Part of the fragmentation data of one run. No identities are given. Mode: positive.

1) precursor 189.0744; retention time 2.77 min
| m/z | rel. int. |
|---|---|
| 86.096 | 100 |
| 132.102 | 51 |
| 143.118 | 32 |

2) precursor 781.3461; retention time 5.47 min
| m/z | rel. int. |
|---|---|
| 136.076 | 7 |
| 164.070 | 13 |
| 180.102 | 44 |
| 211.123 | 7 |
| 212.131 | 6 |
| 225.139 | 8 |
| 270.135 | 5 |
| 271.143 | 7 |
| 283.144 | 5 |
| 285.159 | 33 |
| 303.170 | 9 |
| 343.165 | 48 |
| 344.172 | 100 |
| 345.179 | 5 |
| 468.249 | 8 |
| 592.315 | 4 |
| 593.332 | 98 |

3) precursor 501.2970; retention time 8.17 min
| m/z | rel. int. |
|---|---|
| 55.054 | 31 |
| 57.070 | 38 |
| 63.918 | 26 |
| 67.054 | 46 |
| 76.900 | 31 |
| 81.070 | 66 |
| 93.070 | 40 |
| 95.086 | 56 |
| 337.271 | 100 |
| 338.276 | 52 |
| 352.367 | 39 |
| 429.149 | 44 |

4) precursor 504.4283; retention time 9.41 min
| m/z | rel. int. |
|---|---|
| 59.061 | 100 |
| 136.088 | 5 |
| 164.083 | 22 |
| 165.091 | 53 |
| 205.122 | 6 |
| 395.733 | 5 |
| 428.365 | 42 |
| 446.371 | 5 |

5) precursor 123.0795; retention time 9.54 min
| m/z | rel. int. |
|---|---|
| 81.070 | 3 |
| 82.053 | 44 |
| 83.963 | 3 |
| 110.143 | 3 |
| 123.081 | 100 |

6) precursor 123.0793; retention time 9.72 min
| m/z | rel. int. |
|---|---|
| 82.052 | 100 |
| 83.060 | 6 |
| 123.080 | 12 |

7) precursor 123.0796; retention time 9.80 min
| m/z | rel. int. |
|---|---|
| 81.045 | 4 |
| 82.053 | 30 |
| 96.068 | 4 |
| 102.887 | 3 |
| 123.080 | 100 |

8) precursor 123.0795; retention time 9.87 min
| m/z | rel. int. |
|---|---|
| 81.045 | 4 |
| 82.052 | 100 |
| 83.060 | 8 |
| 123.080 | 66 |

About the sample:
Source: Mus musculus
Mass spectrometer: Q Exactive
Study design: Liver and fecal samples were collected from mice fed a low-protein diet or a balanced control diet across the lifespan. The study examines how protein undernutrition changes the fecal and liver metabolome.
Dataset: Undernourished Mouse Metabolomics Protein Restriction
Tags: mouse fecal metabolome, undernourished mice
